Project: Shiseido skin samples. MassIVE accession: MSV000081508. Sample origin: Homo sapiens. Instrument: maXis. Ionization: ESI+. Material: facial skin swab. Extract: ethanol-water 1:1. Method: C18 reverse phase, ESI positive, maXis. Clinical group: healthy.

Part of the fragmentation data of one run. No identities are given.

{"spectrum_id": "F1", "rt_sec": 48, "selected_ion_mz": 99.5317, "ions": [[79.017,71],[80.990,4],[88.023,100],[90.003,23],[93.049,13],[97.030,20]]}

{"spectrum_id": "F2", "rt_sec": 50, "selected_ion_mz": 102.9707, "ions": [[84.961,100],[85.965,24],[88.026,29],[102.969,27]]}

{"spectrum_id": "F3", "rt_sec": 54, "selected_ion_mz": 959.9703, "ions": [[144.854,1],[183.007,1],[192.110,1],[288.140,5],[307.940,1],[612.687,5],[677.950,5],[715.265,3],[759.635,3],[760.596,4],[777.609,5],[803.033,5],[806.737,1],[821.957,6],[840.611,5],[847.600,5],[894.223,1],[930.817,1],[943.994,4],[957.991,7],[959.968,100]]}

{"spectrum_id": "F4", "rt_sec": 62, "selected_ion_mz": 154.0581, "ions": [[76.036,8],[90.947,48],[125.004,41],[131.972,17],[132.042,43],[133.983,80],[134.010,39],[136.954,45],[137.045,13],[142.010,31],[142.984,12],[145.025,43],[154.059,100]]}

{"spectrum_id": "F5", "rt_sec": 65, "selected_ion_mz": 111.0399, "ions": [[78.501,17],[79.018,29],[88.024,36],[90.525,63],[91.652,10],[97.031,40],[98.512,55],[99.531,100],[104.279,5],[108.537,50]]}

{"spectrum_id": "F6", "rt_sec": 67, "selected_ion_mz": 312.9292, "ions": [[149.064,13],[158.022,19],[184.099,14],[193.947,14],[231.084,12],[244.876,25],[254.877,20],[255.059,15],[258.905,33],[258.991,18],[269.916,20],[270.925,13],[273.966,18],[276.912,39],[290.929,27],[292.218,15],[294.917,59],[295.923,32],[296.909,25],[308.909,16],[309.136,13],[312.929,100]]}

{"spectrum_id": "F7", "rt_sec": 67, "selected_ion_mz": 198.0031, "ions": [[122.943,28],[156.958,19],[156.980,23],[158.001,15],[158.974,18],[174.982,22],[178.980,20],[179.991,17],[192.984,19],[198.004,100]]}

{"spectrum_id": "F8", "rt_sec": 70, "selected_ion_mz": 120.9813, "ions": [[84.960,100],[102.970,51],[104.976,2],[120.982,31]]}

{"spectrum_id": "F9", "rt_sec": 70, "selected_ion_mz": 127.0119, "ions": [[81.073,35],[84.960,43],[86.035,9],[99.002,100],[102.969,36],[106.998,58],[116.075,11],[125.004,33]]}

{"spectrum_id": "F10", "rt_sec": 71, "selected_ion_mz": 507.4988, "ions": [[166.024,41],[178.997,31],[293.896,29],[326.876,40],[370.906,31],[376.864,47],[380.287,43],[386.890,38],[393.793,37],[399.345,39],[419.828,33],[426.836,40],[430.815,30],[434.793,37],[442.844,35],[447.823,46],[461.808,34],[471.790,42],[480.479,37],[486.980,33],[498.495,100],[507.505,47]]}

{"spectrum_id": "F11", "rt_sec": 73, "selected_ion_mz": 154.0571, "ions": [[88.950,8],[97.008,15],[99.052,22],[104.031,23],[106.992,37],[124.975,44],[132.047,27],[133.976,16],[134.984,30],[136.951,14],[143.996,19],[154.056,100]]}

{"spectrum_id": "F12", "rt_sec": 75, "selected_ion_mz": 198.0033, "ions": [[84.959,94],[126.939,100],[138.963,54],[156.969,70],[174.005,78],[174.984,44],[175.971,72],[178.979,27],[183.966,43],[191.037,60],[192.980,33],[198.007,92]]}

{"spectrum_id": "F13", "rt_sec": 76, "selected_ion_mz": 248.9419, "ions": [[96.090,6],[163.904,29],[172.932,32],[173.015,20],[182.942,26],[185.901,35],[191.945,34],[195.913,28],[200.946,100],[201.942,7],[212.925,36],[214.915,42],[223.004,8],[223.944,32],[230.928,23],[232.923,34],[232.967,34],[247.111,13],[248.943,14]]}

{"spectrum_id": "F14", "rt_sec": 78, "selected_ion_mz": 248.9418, "ions": [[170.925,40],[176.942,45],[192.089,59],[205.070,40],[206.054,48],[211.899,62],[214.917,30],[219.090,27],[226.965,46],[230.006,81],[232.218,45],[232.987,31],[234.957,33],[238.968,54],[239.935,55],[247.095,69],[248.943,100]]}

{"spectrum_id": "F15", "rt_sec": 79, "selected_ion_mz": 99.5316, "ions": [[79.019,28],[88.023,100],[90.946,11],[91.021,2],[96.004,2],[97.005,8],[97.030,14]]}

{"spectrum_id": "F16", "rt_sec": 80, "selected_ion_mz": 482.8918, "ions": [[188.075,23],[296.847,19],[314.859,17],[356.805,19],[370.902,27],[374.836,23],[376.282,19],[390.130,19],[390.854,17],[392.841,29],[393.830,22],[398.872,21],[410.836,19],[426.822,19],[427.335,23],[428.858,45],[446.861,60],[448.863,20],[462.839,41],[464.871,100],[465.880,40],[466.870,24]]}

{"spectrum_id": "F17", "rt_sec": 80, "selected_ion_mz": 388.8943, "ions": [[230.873,22],[269.914,17],[274.890,22],[292.912,16],[307.924,20],[308.925,19],[314.855,34],[316.849,43],[318.858,29],[324.357,25],[336.816,18],[338.896,21],[340.058,17],[341.207,19],[359.390,18],[368.882,38],[370.880,33],[372.907,31],[382.001,18],[382.935,21],[387.206,17],[388.890,100]]}

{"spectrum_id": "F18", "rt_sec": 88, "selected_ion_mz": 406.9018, "ions": [[214.926,30],[224.925,34],[233.070,24],[262.923,33],[296.823,40],[310.915,29],[316.851,24],[348.857,34],[350.870,41],[352.874,27],[357.867,30],[362.815,27],[362.842,32],[368.872,100],[369.385,27],[370.876,28],[375.848,28],[388.892,91],[389.890,34],[392.303,31],[399.853,35],[400.196,28]]}

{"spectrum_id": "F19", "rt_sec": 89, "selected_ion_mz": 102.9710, "ions": [[84.960,100],[102.970,55]]}

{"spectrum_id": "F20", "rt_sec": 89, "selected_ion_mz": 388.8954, "ions": [[163.074,27],[257.900,22],[274.898,22],[295.859,24],[299.072,24],[301.027,22],[310.913,35],[315.851,20],[316.847,21],[319.858,21],[332.864,18],[339.926,27],[350.878,25],[352.865,27],[354.893,55],[358.362,22],[368.883,50],[370.879,56],[371.877,22],[372.893,19],[386.893,34],[388.891,100]]}

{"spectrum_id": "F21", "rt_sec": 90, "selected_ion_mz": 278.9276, "ions": [[116.088,25],[135.119,26],[185.051,17],[186.014,21],[202.892,32],[203.913,38],[219.921,29],[223.939,25],[224.887,62],[231.930,29],[233.069,38],[242.915,26],[246.005,49],[248.945,29],[251.086,24],[260.906,64],[266.945,22],[267.948,22],[268.957,25],[269.914,85],[270.920,33],[276.945,100]]}

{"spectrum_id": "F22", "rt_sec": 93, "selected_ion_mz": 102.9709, "ions": [[80.016,19],[84.961,100],[85.963,38],[88.022,99],[97.030,51],[102.971,62]]}

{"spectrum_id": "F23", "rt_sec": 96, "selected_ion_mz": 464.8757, "ions": [[230.113,19],[314.860,20],[315.861,18],[330.888,17],[332.866,41],[346.816,25],[350.881,22],[356.812,24],[358.809,16],[362.812,18],[368.879,22],[369.366,19],[369.875,30],[374.833,22],[392.841,34],[406.834,16],[410.841,35],[423.842,16],[428.850,70],[446.870,100],[448.885,28],[449.837,17]]}

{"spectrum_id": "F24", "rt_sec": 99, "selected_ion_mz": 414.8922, "ions": [[135.007,34],[257.865,33],[293.860,38],[296.840,31],[298.843,43],[308.860,35],[312.195,36],[315.842,31],[320.896,31],[339.112,34],[342.856,61],[348.864,29],[357.893,34],[368.879,72],[378.871,100],[380.859,31],[386.877,68],[388.890,49],[389.354,35],[396.887,74],[406.919,34],[414.894,80]]}

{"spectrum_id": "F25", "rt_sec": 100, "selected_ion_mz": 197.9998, "ions": [[84.958,12],[137.958,14],[138.946,3],[174.986,92],[176.969,12],[178.979,10],[179.989,16],[193.005,20],[194.968,19],[194.991,9],[198.001,100]]}

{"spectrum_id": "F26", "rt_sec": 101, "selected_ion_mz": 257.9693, "ions": [[89.062,2],[133.082,6],[134.089,4],[135.092,2],[168.983,4],[177.132,4],[178.113,6],[180.930,5],[185.013,4],[196.124,4],[197.127,5],[211.905,7],[221.945,9],[234.951,18],[239.149,100],[239.211,5],[240.153,17],[241.154,10],[256.160,5]]}

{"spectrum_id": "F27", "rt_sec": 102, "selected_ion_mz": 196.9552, "ions": [[137.017,32],[142.961,23],[154.088,26],[156.953,44],[166.943,34],[170.000,7],[174.979,100],[177.974,28],[178.002,26],[178.969,9],[192.982,39]]}

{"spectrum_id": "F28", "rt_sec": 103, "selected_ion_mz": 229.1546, "ions": [[86.095,60],[95.088,58],[116.059,88],[116.071,85],[139.053,75],[142.970,44],[156.109,15],[156.890,90],[173.926,87],[185.970,72],[193.928,55],[193.974,100],[209.953,72],[214.945,91]]}

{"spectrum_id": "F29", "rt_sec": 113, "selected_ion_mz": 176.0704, "ions": [[88.951,3],[96.071,1],[100.990,4],[119.026,3],[123.041,4],[138.964,2],[141.048,2],[150.057,4],[154.056,9],[156.973,10],[157.146,1],[157.973,4],[158.000,2],[167.066,4],[176.070,100]]}

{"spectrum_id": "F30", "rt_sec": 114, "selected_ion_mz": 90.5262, "ions": [[88.022,100]]}

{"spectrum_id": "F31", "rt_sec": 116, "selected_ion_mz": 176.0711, "ions": [[95.024,3],[123.040,2],[124.999,2],[126.043,3],[132.043,8],[135.975,2],[138.960,5],[140.957,4],[141.957,3],[145.019,2],[154.053,4],[156.973,6],[157.057,1],[158.008,2],[158.966,2],[176.070,100]]}

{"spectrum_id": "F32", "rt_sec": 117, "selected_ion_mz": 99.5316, "ions": [[88.022,100],[92.974,14],[97.028,72],[97.990,5]]}

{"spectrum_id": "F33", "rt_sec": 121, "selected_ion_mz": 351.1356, "ions": [[112.992,58],[173.089,88],[175.030,68],[181.040,80],[207.049,62],[215.888,73],[219.061,70],[243.903,85],[245.131,64],[269.107,80],[283.855,79],[293.876,70],[297.997,97],[298.892,63],[307.105,96],[309.100,100],[314.881,64],[320.898,56],[321.184,59],[340.983,79],[341.029,68],[341.898,97]]}

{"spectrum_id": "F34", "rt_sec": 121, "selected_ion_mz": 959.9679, "ions": [[513.777,4],[611.263,5],[630.135,6],[664.608,4],[675.186,1],[677.977,2],[681.231,1],[723.681,4],[788.610,4],[816.652,3],[825.969,3],[859.872,3],[868.609,2],[870.769,5],[877.617,3],[902.008,3],[911.713,4],[922.031,3],[940.971,4],[958.007,2],[958.049,4],[959.967,100]]}

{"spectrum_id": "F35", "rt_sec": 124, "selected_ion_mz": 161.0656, "ions": [[84.960,1],[88.928,1],[97.968,1],[104.032,1],[117.037,3],[125.986,1],[126.044,6],[130.045,1],[130.976,1],[137.009,2],[138.048,1],[139.052,16],[140.052,1],[143.003,1],[143.996,2],[145.016,2],[148.057,8],[148.130,1],[149.053,1],[152.057,1],[155.153,1],[161.065,100]]}

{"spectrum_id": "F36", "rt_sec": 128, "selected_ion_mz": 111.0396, "ions": [[75.786,5],[81.520,29],[88.023,54],[89.509,27],[95.729,33],[97.028,27],[98.514,22],[99.014,26],[99.533,100],[102.337,4],[108.538,36]]}

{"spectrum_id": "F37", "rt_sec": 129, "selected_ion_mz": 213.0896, "ions": [[81.071,3],[133.976,6],[143.997,8],[144.997,4],[158.064,6],[160.056,19],[162.006,4],[167.061,6],[169.059,5],[172.967,4],[173.932,5],[173.971,4],[175.029,5],[176.993,5],[181.972,4],[182.071,11],[188.975,3],[190.976,6],[194.983,3],[196.006,4],[196.141,4],[213.089,100]]}

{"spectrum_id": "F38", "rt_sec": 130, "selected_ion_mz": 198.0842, "ions": [[84.965,1],[132.040,1],[135.941,1],[138.967,1],[139.052,1],[145.021,1],[145.053,3],[154.057,14],[156.971,1],[158.922,1],[174.975,3],[175.026,1],[176.072,9],[176.983,2],[177.046,1],[177.074,2],[181.034,1],[188.951,1],[189.038,2],[192.982,3],[193.040,3],[198.084,100]]}

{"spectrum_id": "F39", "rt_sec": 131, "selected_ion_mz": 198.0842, "ions": [[113.034,1],[123.039,1],[130.047,1],[131.041,1],[132.042,1],[138.968,1],[142.972,1],[145.019,2],[145.052,1],[154.055,8],[156.971,1],[163.027,1],[167.063,1],[174.989,3],[175.027,1],[176.070,16],[176.983,1],[179.992,1],[180.941,1],[185.054,1],[198.084,100]]}

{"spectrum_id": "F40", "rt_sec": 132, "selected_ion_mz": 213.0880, "ions": [[95.923,12],[125.983,52],[129.958,32],[151.148,10],[154.056,71],[155.915,63],[160.052,65],[165.939,22],[167.067,43],[170.966,66],[175.922,17],[182.073,86],[188.973,47],[191.941,80],[194.902,31],[194.945,36],[194.998,23],[195.129,73],[206.980,100]]}

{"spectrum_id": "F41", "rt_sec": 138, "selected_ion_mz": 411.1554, "ions": [[189.044,9],[207.055,5],[233.069,10],[251.081,6],[259.083,2],[277.096,10],[321.124,15],[365.148,100],[366.152,17]]}

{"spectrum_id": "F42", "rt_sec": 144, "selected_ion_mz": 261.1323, "ions": [[124.119,2],[142.030,3],[190.233,1],[193.890,5],[203.907,3],[215.024,3],[226.925,3],[229.107,4],[234.990,1],[239.081,5],[239.930,3],[242.948,2],[244.940,3],[248.939,2],[249.031,2],[250.951,2],[261.132,100]]}

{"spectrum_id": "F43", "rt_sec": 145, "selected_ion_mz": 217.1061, "ions": [[97.092,11],[120.043,8],[127.866,1],[139.932,10],[163.912,11],[200.928,7],[200.950,7],[206.983,5],[212.958,4],[217.105,100]]}

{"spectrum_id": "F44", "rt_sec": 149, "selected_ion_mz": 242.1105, "ions": [[133.085,1],[141.047,1],[154.059,4],[167.067,5],[175.029,2],[175.060,1],[176.075,3],[189.038,1],[193.035,1],[195.035,3],[198.087,2],[207.052,2],[212.916,1],[219.053,2],[220.097,15],[220.127,2],[221.100,1],[223.022,1],[225.054,1],[233.070,2],[239.929,1],[242.110,100]]}

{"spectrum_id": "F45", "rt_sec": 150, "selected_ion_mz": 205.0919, "ions": [[103.052,4],[126.051,20],[134.940,23],[139.969,13],[153.025,15],[170.961,18],[181.057,22],[181.070,20],[183.074,40],[185.978,17],[186.949,13],[188.971,26],[192.957,24],[193.969,22],[195.055,27],[200.947,24],[205.092,100]]}

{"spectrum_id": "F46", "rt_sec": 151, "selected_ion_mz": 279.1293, "ions": [[86.097,6],[87.100,5],[166.088,4],[167.067,8],[176.069,4],[182.072,9],[189.076,5],[201.905,4],[204.082,15],[215.885,7],[220.961,4],[226.093,5],[233.103,4],[234.939,4],[239.938,6],[241.945,4],[257.114,6],[261.259,4],[267.953,4],[269.928,5],[270.918,4],[279.127,100]]}

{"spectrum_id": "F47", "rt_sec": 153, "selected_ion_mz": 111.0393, "ions": [[88.026,100],[99.012,38],[102.033,18]]}

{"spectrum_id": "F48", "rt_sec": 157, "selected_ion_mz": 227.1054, "ions": [[98.863,1],[114.962,4],[121.045,5],[139.051,2],[161.069,10],[164.930,5],[173.926,4],[174.070,5],[177.042,5],[183.080,15],[185.924,4],[191.939,5],[205.091,32],[207.055,5],[208.053,4],[211.226,1],[217.053,7],[224.022,3],[227.105,100]]}

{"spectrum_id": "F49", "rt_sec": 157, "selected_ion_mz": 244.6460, "ions": [[95.086,100],[161.045,7],[167.102,45],[180.893,44],[183.064,7],[184.236,7],[186.905,31],[190.913,33],[195.015,13],[198.150,5],[204.018,39],[208.872,30],[218.966,37],[235.925,30],[239.923,5]]}

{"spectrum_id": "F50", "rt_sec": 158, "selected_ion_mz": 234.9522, "ions": [[116.986,8],[147.081,7],[155.920,7],[169.063,3],[188.953,1],[194.937,3],[198.922,9],[199.930,8],[216.944,10],[216.966,7],[223.044,10],[234.951,100]]}

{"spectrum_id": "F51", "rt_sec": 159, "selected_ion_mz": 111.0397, "ions": [[88.024,62],[91.026,52],[92.988,49],[97.027,100],[108.026,68],[109.037,12],[111.040,84]]}

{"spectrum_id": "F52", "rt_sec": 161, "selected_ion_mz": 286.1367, "ions": [[108.048,5],[110.066,4],[156.012,7],[163.031,4],[175.061,4],[176.067,10],[187.022,5],[189.053,4],[189.077,5],[198.087,5],[205.040,5],[211.089,4],[215.047,4],[220.097,18],[242.955,4],[262.121,5],[263.082,10],[264.122,17],[265.128,5],[273.139,4],[277.145,5],[286.135,100]]}

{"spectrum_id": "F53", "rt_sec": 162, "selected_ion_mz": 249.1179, "ions": [[89.058,1],[139.049,1],[159.080,1],[161.064,3],[176.893,1],[182.071,1],[183.074,1],[189.045,3],[193.066,1],[196.087,1],[200.945,1],[203.917,1],[204.092,1],[205.090,5],[207.055,4],[218.097,2],[227.105,17],[228.120,1],[230.930,1],[232.926,2],[233.070,2],[249.118,100]]}

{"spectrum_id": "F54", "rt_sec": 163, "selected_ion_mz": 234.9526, "ions": [[163.025,5],[180.923,5],[181.054,8],[191.937,9],[198.926,15],[199.932,6],[199.959,4],[200.942,10],[206.149,9],[211.954,2],[211.999,8],[212.927,6],[216.940,23],[216.979,5],[217.076,13],[217.107,6],[218.080,8],[218.831,9],[226.000,7],[232.040,4],[232.928,4],[234.951,100]]}

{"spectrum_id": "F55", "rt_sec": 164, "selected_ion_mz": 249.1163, "ions": [[84.978,38],[125.095,29],[129.070,34],[159.075,41],[173.904,46],[176.896,33],[176.949,25],[189.042,27],[189.092,25],[190.912,34],[191.937,37],[193.892,51],[194.906,26],[201.950,35],[204.926,32],[212.925,46],[224.989,29],[225.967,28],[227.103,45],[230.934,100],[238.918,31],[240.933,25]]}

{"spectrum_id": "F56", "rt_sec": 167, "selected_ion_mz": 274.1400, "ions": [[89.056,10],[133.091,7],[152.051,7],[177.119,7],[193.065,33],[194.063,7],[200.075,7],[211.046,7],[217.059,9],[219.083,23],[220.106,8],[224.899,7],[236.947,9],[242.903,7],[244.104,7],[251.119,17],[263.106,12],[264.139,10],[266.081,8],[270.921,8],[272.131,22],[274.139,100]]}

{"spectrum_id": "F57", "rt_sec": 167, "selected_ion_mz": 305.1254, "ions": [[98.976,5],[189.044,14],[195.877,4],[207.053,16],[233.068,11],[234.856,4],[243.864,4],[251.085,25],[251.901,5],[259.084,7],[261.873,5],[266.887,5],[267.915,4],[277.096,25],[278.098,7],[282.123,100],[285.143,4],[286.935,5],[287.146,5],[296.107,7],[298.838,4],[303.110,18]]}

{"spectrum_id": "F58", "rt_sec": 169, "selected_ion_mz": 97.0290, "ions": [[78.995,100]]}

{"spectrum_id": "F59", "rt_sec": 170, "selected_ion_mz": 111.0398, "ions": [[79.018,100],[79.067,12],[88.022,77],[91.028,48],[97.031,64],[100.032,99],[100.072,8],[101.961,10]]}

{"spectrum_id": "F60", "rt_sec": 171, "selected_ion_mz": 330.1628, "ions": [[151.075,6],[177.054,7],[182.110,11],[237.030,10],[252.871,6],[255.873,7],[275.861,9],[276.902,10],[277.130,9],[280.876,8],[287.127,13],[293.862,10],[294.921,16],[296.156,9],[297.901,6],[305.135,10],[306.132,14],[310.903,16],[311.125,8],[312.931,53],[328.138,12],[330.161,100]]}

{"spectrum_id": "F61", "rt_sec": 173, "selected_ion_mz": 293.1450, "ions": [[133.078,3],[143.096,3],[161.063,5],[191.945,2],[194.915,2],[197.908,2],[205.087,2],[207.056,5],[213.920,3],[218.097,3],[219.127,3],[225.061,3],[227.121,3],[233.066,6],[249.122,2],[251.085,3],[262.920,3],[269.926,3],[271.134,17],[277.102,4],[284.146,2],[293.143,100]]}

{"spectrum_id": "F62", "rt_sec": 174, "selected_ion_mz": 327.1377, "ions": [[140.022,25],[158.116,17],[159.069,18],[230.936,22],[231.150,27],[233.068,41],[238.904,17],[252.997,23],[255.042,18],[257.883,25],[259.908,29],[286.888,27],[292.897,16],[295.104,18],[303.166,22],[304.140,100],[308.903,48],[310.945,18],[321.142,20],[324.390,22],[325.164,22],[325.233,16]]}

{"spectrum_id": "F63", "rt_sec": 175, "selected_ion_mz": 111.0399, "ions": [[74.977,13],[79.021,33],[83.056,3],[87.004,34],[87.890,4],[88.024,100],[90.921,3],[91.027,29],[96.008,29],[97.027,94],[97.120,3],[99.013,77],[100.033,17],[109.105,5]]}
